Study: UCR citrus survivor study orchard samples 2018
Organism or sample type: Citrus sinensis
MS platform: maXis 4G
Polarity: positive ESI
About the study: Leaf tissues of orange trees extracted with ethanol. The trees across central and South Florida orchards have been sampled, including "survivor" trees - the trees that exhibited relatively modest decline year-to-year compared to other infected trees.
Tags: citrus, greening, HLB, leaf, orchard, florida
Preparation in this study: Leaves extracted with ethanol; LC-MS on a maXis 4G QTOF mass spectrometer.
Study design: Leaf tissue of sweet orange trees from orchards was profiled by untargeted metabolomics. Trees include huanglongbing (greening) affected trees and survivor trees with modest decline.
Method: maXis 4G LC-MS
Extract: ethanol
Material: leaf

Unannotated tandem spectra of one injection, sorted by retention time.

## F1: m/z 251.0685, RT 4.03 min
81.0689 6
95.0834 4
112.9947 5
113.9639 6
127.0383 4
130.0734 3
136.1160 5
137.0564 5
145.0464 3
153.0590 5
153.1015 7
159.1120 4
163.8091 5
165.0529 3
168.0553 4
194.0470 4
215.1433 8
219.0323 6
232.1290 6
235.1656 3
236.0447 6
251.0676 100

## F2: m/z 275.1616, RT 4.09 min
79.0535 7
147.0530 2
147.1179 5
165.0703 4
168.1101 5
192.1156 7
198.1019 5
202.0897 11
205.0719 8
213.0533 6
229.0873 10
229.1990 5
231.1024 4
239.1824 6
245.1161 5
249.0781 8
253.0211 7
256.1894 6
258.1100 5
261.1193 5
273.2603 4
275.1633 100

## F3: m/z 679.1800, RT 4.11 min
163.0406 3
177.0577 5
305.1119 2
321.0412 8
325.1201 2
331.0791 3
336.0676 2
337.0643 3
338.0567 2
349.1373 5
351.0857 100
351.2158 21
352.0895 20
352.2262 3
353.0903 4
369.0952 2
398.0953 2
442.1775 2
676.1338 4

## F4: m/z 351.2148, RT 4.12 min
99.0495 1
119.0777 2
123.0531 1
125.0577 1
163.0403 1
167.0351 1
169.1236 1
192.0650 1
213.0118 1
224.0957 1
226.0034 2
235.0776 1
235.1143 2
282.0667 1
293.1027 1
306.0911 2
320.0632 1
321.0885 1
324.0756 3
328.1476 1
331.0383 1
331.1272 1
332.0910 2
337.0359 2
344.0074 1
349.0505 2
349.1413 21
351.2153 100

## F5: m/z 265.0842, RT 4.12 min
85.1030 10
91.0502 16
95.0856 15
97.0268 11
99.9768 14
105.0720 17
123.1159 11
145.0645 11
151.0772 21
155.0476 11
161.0229 11
165.1351 11
172.9770 16
186.0875 14
192.1084 12
195.0639 18
200.0637 13
205.0769 18
212.0902 12
217.0768 24
218.0729 31
243.0606 10
244.9838 12
245.0151 17
246.1210 13
247.0813 19
257.0477 19
265.0863 100

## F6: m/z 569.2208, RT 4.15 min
81.0322 11
107.0846 11
121.0995 10
127.0385 8
145.0636 7
147.0468 9
167.0706 17
182.0414 8
219.0844 11
229.0895 8
239.0964 7
243.1723 17
245.0716 8
259.0958 9
289.0506 7
301.1415 18
327.1096 13
327.1595 32
345.2387 41
347.0884 12
371.0966 8
389.1074 41
433.0971 62
433.2240 8
434.0938 11
566.2163 10
567.2141 33
569.2241 100

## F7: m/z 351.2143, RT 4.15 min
145.0665 8
146.0381 9
148.0489 8
149.0243 15
151.0543 7
151.0742 19
160.0745 10
160.9965 8
163.0315 8
164.9883 8
182.1059 9
207.0311 9
213.0549 11
213.0909 7
227.0794 8
229.0915 7
231.0376 8
240.1997 8
261.0343 7
267.0601 8
285.0261 7
291.0876 12
297.0669 8
305.0395 7
305.0719 12
331.0848 14
349.1404 96
351.2155 100

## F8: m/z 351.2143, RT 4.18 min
84.9537 1
117.0351 1
123.0594 1
124.9907 1
135.0471 1
163.0379 5
165.0212 1
165.0393 1
170.0161 1
189.0625 1
205.0628 1
216.0673 1
216.9813 1
217.0644 1
219.0243 1
221.0056 1
235.1313 1
247.0417 2
265.0360 1
279.0801 1
289.0316 1
333.2068 1
343.0504 2
349.0577 1
349.0847 1
349.1427 25
349.7122 1
351.2150 100

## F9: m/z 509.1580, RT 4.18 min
86.0937 3
111.1169 3
133.1023 3
137.1275 3
149.1321 3
163.1514 3
229.0880 4
251.0677 47
252.0726 10
265.0835 11
267.0970 3
269.0806 13
270.0760 3
280.1334 3
281.0798 100
282.0795 12
283.0879 6
289.0593 5
299.0898 36
300.0970 4
321.1366 3
322.1079 3
345.0925 3
385.1906 3
464.2892 4
489.2282 3
507.2219 8
507.2856 4

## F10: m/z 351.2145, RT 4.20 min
80.0513 2
93.0724 2
107.0825 2
121.1056 2
144.9878 3
151.1125 3
163.0483 3
170.0218 3
185.0296 3
195.0215 2
216.0206 2
229.0451 2
234.0219 3
249.0928 3
262.1366 2
269.1125 2
285.0400 2
285.0970 2
306.1989 3
313.0425 4
327.0104 2
329.0020 3
331.0711 3
335.1380 3
342.9784 2
349.1411 48
349.1982 3
351.2132 100

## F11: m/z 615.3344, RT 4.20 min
107.0894 5
120.0816 6
147.0436 6
177.0565 5
207.0683 5
213.0399 5
243.0642 5
245.0661 6
281.0815 9
289.0540 22
291.1550 6
326.1389 5
331.0845 6
349.2338 5
349.2711 13
349.3247 7
367.2807 5
368.2864 5
387.1568 8
483.1532 5
511.3294 6
532.1209 5
561.2833 5
571.3486 35
572.3472 7
573.3543 7
613.2323 5
615.3381 100

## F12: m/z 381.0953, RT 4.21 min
123.0533 3
140.0906 2
145.0298 4
147.0415 10
159.1254 3
177.0590 13
177.1251 3
178.9979 3
213.0474 3
215.0305 3
219.0186 3
245.0188 2
245.1162 3
253.2155 3
257.0824 12
263.0246 2
266.0671 4
271.0963 4
292.0406 3
297.1189 3
313.1422 28
314.1529 4
317.0675 3
351.0468 6
362.1064 3
362.1848 2
371.0981 5
381.0969 100

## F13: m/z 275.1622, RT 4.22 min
119.0843 2
125.0969 4
131.0505 2
146.1099 3
152.0653 5
157.0822 4
162.0642 4
175.0592 3
179.0789 5
202.0872 2
204.0404 3
205.0594 3
209.0986 5
211.0766 3
212.9441 4
221.0790 4
225.1187 6
229.0947 4
230.0887 4
239.0867 2
239.1712 3
245.1559 11
246.1587 2
257.0742 4
258.0515 4
273.0817 4
273.2558 3
275.1615 100

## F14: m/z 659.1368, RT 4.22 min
81.0714 12
127.0385 12
145.0287 10
147.0450 32
165.0557 11
167.0715 63
168.0788 13
177.0539 55
181.0534 8
187.1131 10
193.0865 9
199.0365 40
211.1012 10
228.1026 8
229.0879 13
245.1234 8
328.1578 10
337.0540 67
338.0555 8
339.0613 12
381.1021 19
398.1370 10
465.0766 11
483.0930 37
484.1170 11
513.0992 11
650.1611 8
659.1411 100

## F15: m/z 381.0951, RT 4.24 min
113.0582 2
117.0152 2
130.0854 2
145.0279 3
147.0433 7
177.0539 18
213.1653 2
215.0330 5
215.1066 4
227.0853 2
229.0864 3
231.0311 2
250.0643 2
251.0689 5
257.0807 9
269.9783 3
271.0503 3
271.0970 5
285.0283 3
313.1462 26
314.1047 2
314.1504 3
351.0474 6
352.0573 3
353.1712 3
371.1073 4
379.2122 3
381.0972 100

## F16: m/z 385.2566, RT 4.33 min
79.0551 3
105.0400 3
123.1162 3
124.0416 4
125.0590 4
151.0493 4
159.0024 3
162.0677 4
177.0548 4
210.0714 3
220.1118 3
223.1113 4
226.0639 3
229.0828 3
230.0922 4
251.0750 3
257.0660 3
273.0450 3
275.0688 5
281.1518 3
281.1844 3
313.0729 4
343.0853 4
345.2477 7
359.0740 8
383.1053 6
383.2433 5
385.2561 100

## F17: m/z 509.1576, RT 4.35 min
119.0873 5
131.0849 5
161.1351 3
227.0522 5
245.1026 5
251.0687 46
252.0730 10
261.1851 6
265.0810 20
267.1011 6
269.0753 17
271.0817 4
273.2580 6
281.0786 100
282.0833 26
287.0380 4
289.0523 7
291.2621 9
292.1093 4
299.0876 32
300.0789 4
322.1378 4
345.0983 4
421.2275 8
463.2516 7
465.2376 4
489.2097 8
507.2215 81

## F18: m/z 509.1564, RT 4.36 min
107.1230 2
177.0512 2
185.1101 3
245.0836 2
245.1199 2
251.0681 54
252.0707 7
259.0993 5
265.0835 17
266.0846 3
267.1013 7
269.0804 14
270.0787 3
279.1316 2
281.0792 100
282.0841 19
283.0830 3
291.2627 3
299.0889 20
300.0934 5
373.1663 3
489.2270 2
507.2190 12

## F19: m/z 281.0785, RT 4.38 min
85.0295 10
95.0846 11
115.0765 10
119.0945 9
122.0485 11
138.1348 9
148.0815 10
151.0752 8
152.9851 10
154.9533 10
158.9979 16
165.0590 31
166.0579 8
181.0915 11
189.0526 14
191.0210 11
191.0451 10
212.0381 12
249.0703 10
257.0715 9
257.2129 12
262.0480 9
262.0784 13
262.2625 17
266.0743 13
269.1229 28
271.1787 12
281.0812 100

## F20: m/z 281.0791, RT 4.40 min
95.0450 7
117.0727 5
123.0065 9
137.0591 5
143.0352 7
144.0633 4
165.0560 10
167.1005 4
173.0079 5
173.0389 6
178.9971 6
189.0529 5
211.9972 6
213.0586 5
215.0274 8
223.0141 7
244.0309 7
244.9888 3
246.1055 8
251.0550 5
251.1148 5
257.0684 5
258.0812 6
264.1303 6
264.1693 4
272.0984 5
279.2190 6
281.0806 100

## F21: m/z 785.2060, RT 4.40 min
381.0608 19
382.0611 5
396.0835 15
397.0888 14
398.0927 5
411.1068 100
412.1105 26
413.1095 3
429.1170 2
782.3991 2

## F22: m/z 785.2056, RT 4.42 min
155.0724 2
177.0601 2
202.0076 2
237.0655 3
329.1029 4
336.0552 2
371.6734 6
372.1757 3
375.1104 3
381.0563 26
382.0600 9
396.0811 13
397.0839 10
411.1062 100
412.1100 17
413.1017 4
415.0966 3
515.3329 3
552.6765 2
621.2277 2
654.2979 31
655.2925 16
698.3203 4
726.3867 5
781.4000 3
782.0948 2
782.3825 2
783.4029 3

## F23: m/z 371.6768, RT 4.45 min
257.1122 1
270.1212 1
271.0600 2
285.1422 3
286.0828 2
292.1379 1
299.1389 1
314.0814 2
314.1527 2
317.0653 1
320.6574 1
326.6595 4
327.1606 1
327.6514 7
328.1491 3
335.6650 2
336.1637 1
340.6562 7
341.1575 2
342.0736 2
349.6629 9
350.1648 2
357.6755 1
359.0767 2
360.0845 3
362.6713 4
363.1735 1
371.6769 100

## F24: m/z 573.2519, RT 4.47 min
81.0311 4
81.0716 1
125.0597 4
174.0326 1
183.0935 1
191.0662 1
243.1700 5
244.1785 1
251.0685 2
255.1031 1
262.1882 1
287.2400 1
327.1614 1
329.1663 1
343.1336 2
345.2406 18
346.2459 4
347.0837 1
349.1374 6
371.6740 2
372.1778 1
390.1105 2
434.0888 1
501.2244 1
512.2844 1
570.2308 6
571.2350 2
573.2512 100

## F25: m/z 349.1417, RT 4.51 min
86.0979 3
93.0670 3
116.0703 3
123.1136 3
176.0421 3
182.1021 3
194.0448 3
199.0690 2
208.0244 3
217.1601 4
219.0703 2
229.0480 2
229.0770 4
233.1889 17
234.1976 4
249.1965 2
250.0101 3
251.0991 4
259.1666 3
272.0653 3
277.1812 2
289.1339 3
311.0886 4
331.1838 3
333.0560 2
334.7674 3
347.0806 7
349.1425 100

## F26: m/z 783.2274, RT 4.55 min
365.0623 8
381.0598 22
382.0624 4
395.1110 89
396.1103 17
397.0861 3
397.1173 3
411.1068 100
412.1093 25
413.1104 4

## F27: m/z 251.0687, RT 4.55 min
119.0864 13
122.0376 12
128.0726 13
131.0817 9
135.0618 13
135.1183 13
136.9734 9
145.1017 10
159.1158 17
177.0539 10
189.1340 18
189.1707 10
195.1192 14
196.0723 6
205.1656 9
229.0863 5
235.2051 12
251.0689 100

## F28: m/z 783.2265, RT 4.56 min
365.0646 5
381.0587 19
382.0604 5
395.1109 72
396.0850 10
396.1143 14
397.0868 3
411.1057 100
412.1096 19
413.1167 3

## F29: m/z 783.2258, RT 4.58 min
86.0978 3
137.0618 4
163.0806 2
208.0999 3
229.0854 4
265.0858 3
361.2426 2
380.0920 3
381.0556 17
382.0659 2
383.0562 2
392.1723 2
395.1091 52
396.0851 20
397.0969 4
398.0967 4
411.1056 100
412.1066 15
413.1119 3
449.2100 2
457.1100 2
514.3196 3
668.3716 2
677.2184 2
761.3569 3
779.3624 4
780.3851 3
781.4056 7

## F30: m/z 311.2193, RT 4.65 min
84.9585 3
92.0611 5
95.0823 3
121.1031 3
131.0496 21
132.0452 3
133.1026 3
151.0748 5
161.1010 4
163.0406 5
173.0604 3
173.1315 4
182.1212 8
182.9852 3
187.0372 6
193.0167 3
193.0844 3
230.0114 3
247.1319 3
251.0700 3
257.0709 4
266.0694 9
269.0721 6
271.1091 3
294.2549 4
309.1343 4
309.1692 3
311.2198 100

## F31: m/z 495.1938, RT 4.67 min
105.0352 3
146.0339 3
160.0451 3
176.0142 3
177.0603 7
178.0592 4
203.1855 4
229.0932 4
251.0701 31
252.0655 9
265.0344 5
265.0852 100
266.0899 10
267.1004 26
268.0729 4
268.1126 6
269.0816 16
270.0860 3
271.1371 6
272.0622 3
272.1290 4
306.1234 3
321.0735 4
333.0805 3
378.1299 3
386.1067 3
477.7166 3
493.1900 12

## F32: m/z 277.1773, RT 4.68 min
107.0834 6
113.0610 9
118.9239 6
128.9999 9
133.1050 7
145.0964 6
147.0398 8
153.0707 6
168.0740 14
178.0212 8
182.0430 8
189.0556 19
220.0029 7
222.0907 8
229.0193 8
230.0554 7
230.0878 7
233.0903 8
236.8941 5
242.0670 9
257.0607 6
259.0918 6
264.0731 10
266.0648 15
273.0758 13
275.0803 13
275.1625 13
277.1786 100

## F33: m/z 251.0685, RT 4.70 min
83.0855 4
84.0517 6
95.0826 3
96.0880 5
107.0825 5
114.9867 3
116.0699 4
119.0851 4
123.0423 2
123.0793 5
158.0694 2
173.1303 5
175.1166 3
189.0614 4
191.1088 3
192.1153 5
193.0855 4
193.1260 5
195.0637 5
196.1009 2
221.1201 4
227.0397 4
229.0859 4
233.1432 5
235.0598 6
235.1711 3
246.9667 4
251.0683 100

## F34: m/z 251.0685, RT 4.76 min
84.9588 5
85.0621 5
94.0394 6
105.0360 5
110.9982 4
114.9740 6
125.0958 6
127.0393 5
149.1357 6
167.0386 4
179.2195 6
193.0712 6
204.0208 5
207.0156 5
210.0165 8
217.0512 5
217.1638 5
224.2807 5
225.9720 3
251.0705 100

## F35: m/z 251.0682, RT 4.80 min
121.0661 9
121.0991 6
165.0508 7
165.0728 7
165.0815 9
195.0645 7
205.9619 3
208.0862 9
209.0899 4
215.1138 6
217.2041 11
231.0800 4
235.1627 4
247.1379 13
251.0680 100

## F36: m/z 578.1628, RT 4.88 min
191.0172 2
204.0371 2
276.0336 2
281.0187 6
343.0800 4
352.0792 2
357.0587 2
357.0953 2
362.0565 9
363.0656 2
364.0663 4
369.0254 2
370.0717 3
371.0613 26
372.0616 6
373.1284 3
377.0830 3
379.0776 12
380.0633 8
381.0312 5
386.0843 25
387.0859 4
394.0966 3
395.0978 5
401.1107 5
410.1133 4
563.1369 2
578.1622 100

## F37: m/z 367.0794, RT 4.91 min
162.0660 3
193.0896 2
229.0858 3
335.0519 14
346.1034 2
365.1021 100
367.0823 50

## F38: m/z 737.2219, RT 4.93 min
175.1172 3
251.0683 3
281.0782 3
335.0533 7
345.0956 2
350.0768 3
365.1001 89
366.0625 2
366.1010 13
367.1045 2
380.0905 5
395.1112 100
396.1163 21
397.1140 3
411.1106 8
412.1058 3

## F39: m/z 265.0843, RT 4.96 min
81.0699 8
107.0732 8
124.0419 11
134.0611 11
141.0197 11
155.0878 20
158.9950 22
165.0895 8
166.1328 9
173.0090 10
177.0433 11
195.0504 12
200.0710 14
201.0107 8
213.0515 8
217.0918 9
219.1345 11
224.0975 9
225.0367 17
235.1015 11
237.1008 10
243.0655 10
248.0609 13
249.1132 9
254.1056 12
254.1564 11
257.0627 17
265.0854 100

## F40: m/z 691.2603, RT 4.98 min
367.0818 31
443.1625 12
455.2075 16
484.1324 15
485.1745 18
485.2097 17
497.1815 17
499.1554 16
509.1719 14
512.1664 16
513.1602 14
523.2009 25
525.1804 17
526.1785 16
529.1937 18
555.1849 29
557.1909 17
573.1898 12
599.2067 25
600.2115 15
601.2339 28
617.2343 21
618.2286 22
627.2028 33
645.2203 49
646.2233 18
665.2415 15
691.2579 100

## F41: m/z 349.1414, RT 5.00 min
84.9240 5
115.0573 4
160.0463 4
163.1177 3
168.9985 3
169.0930 3
175.0369 4
201.0064 3
207.0347 5
207.0700 4
207.9910 4
211.1234 4
225.0498 4
229.0585 3
236.1343 3
243.0534 10
243.1031 5
245.1177 4
259.1982 3
269.0317 9
308.0551 4
315.1087 4
325.0623 11
325.1011 4
331.0796 5
332.0825 3
347.0948 4
349.1424 100

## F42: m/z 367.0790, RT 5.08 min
97.0637 7
105.0345 14
107.0820 8
132.9570 8
134.0671 7
137.0622 7
160.9903 12
170.0455 10
174.0136 6
179.0462 7
185.0448 7
187.1129 7
191.0239 7
221.0376 8
230.1459 12
245.1150 8
255.0764 12
276.9823 12
301.1282 7
309.1613 7
321.0540 7
321.0760 7
324.0658 8
327.0527 7
337.0584 7
365.0976 11
365.1590 14
367.0838 100

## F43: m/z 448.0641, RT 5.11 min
136.0212 2
165.9786 8
194.0090 100
195.0119 11
196.0042 8
255.0591 2
281.0787 35
282.0785 6
283.0754 3
448.0641 21

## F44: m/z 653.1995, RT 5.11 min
153.0197 2
177.0551 4
207.0339 2
215.0612 3
229.0861 8
230.0881 3
233.8350 2
263.0550 3
270.0929 2
304.1125 2
386.1143 4
395.0757 5
395.1072 6
396.1186 4
397.1062 3
397.1878 3
403.1322 3
405.1644 2
410.1011 14
410.1815 2
411.0999 4
425.1218 100
426.1222 33
427.1375 21
428.1337 3
435.1310 4
585.1624 3
611.1473 2

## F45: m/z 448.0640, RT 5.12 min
88.0754 2
165.9778 8
167.9925 3
194.0105 100
195.0110 11
196.0036 5
281.0789 30
282.0813 6
283.0801 4
386.0772 2
448.0673 25

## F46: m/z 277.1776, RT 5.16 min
134.0208 15
136.1237 9
147.0259 14
159.0347 12
165.9950 13
170.0371 12
171.0206 11
186.9911 10
194.0713 17
203.1056 10
208.0172 13
218.0205 10
223.7881 11
226.0300 11
229.0489 10
243.1073 10
244.0385 10
246.0389 32
257.0145 10
257.0624 18
264.0768 14
265.0805 19
266.0795 13
266.2130 14
267.0758 10
274.0900 15
275.0735 32
277.1765 100

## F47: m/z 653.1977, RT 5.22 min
395.0731 28
396.0750 5
401.0664 3
410.0978 10
425.1200 100
426.1232 21
427.1245 2

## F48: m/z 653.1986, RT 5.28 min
313.0692 3
313.2525 3
335.1881 3
341.0468 7
341.1065 3
349.0627 3
356.0733 4
365.0835 3
371.0937 4
395.0748 15
396.0757 3
410.0988 10
411.1052 2
413.0999 3
415.0373 3
419.1251 2
425.0692 3
425.1194 100
426.1266 26
427.1342 4
428.1140 2
445.0769 6
489.0868 2
533.1482 8
533.6506 6
534.1526 3

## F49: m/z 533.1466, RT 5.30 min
176.0111 4
252.0215 5
261.0198 4
267.0152 4
270.0256 4
275.0237 6
284.0276 5
285.0759 3
293.0269 4
313.0681 8
327.0543 8
332.0470 9
341.0482 34
342.0500 4
343.1243 4
347.0767 6
349.0590 13
350.0504 5
351.0143 3
356.0709 25
357.0787 5
365.0815 5
369.0341 3
371.0989 5
405.0441 3
419.1151 3
525.6390 5
533.1446 100

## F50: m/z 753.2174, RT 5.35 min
125.0590 2
229.0870 2
265.0837 3
299.0933 2
335.0540 8
350.0790 5
365.1014 100
366.1040 21
367.1003 5
367.1643 2
389.1216 7
411.1070 19
412.1046 6
425.1178 3
522.6548 2

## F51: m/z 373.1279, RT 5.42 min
147.0617 12
193.1383 9
197.0082 13
221.1359 11
229.0862 15
269.0789 17
271.0636 9
286.0810 21
299.0580 9
312.0984 19
314.0490 11
315.0458 10
315.0919 21
317.0624 11
327.0533 25
327.0827 27
329.1042 12
341.0690 10
341.1052 13
342.0747 19
343.0796 58
344.0775 10
345.0597 74
358.1038 14
361.0934 11
362.0590 10
371.1307 29
373.1330 100
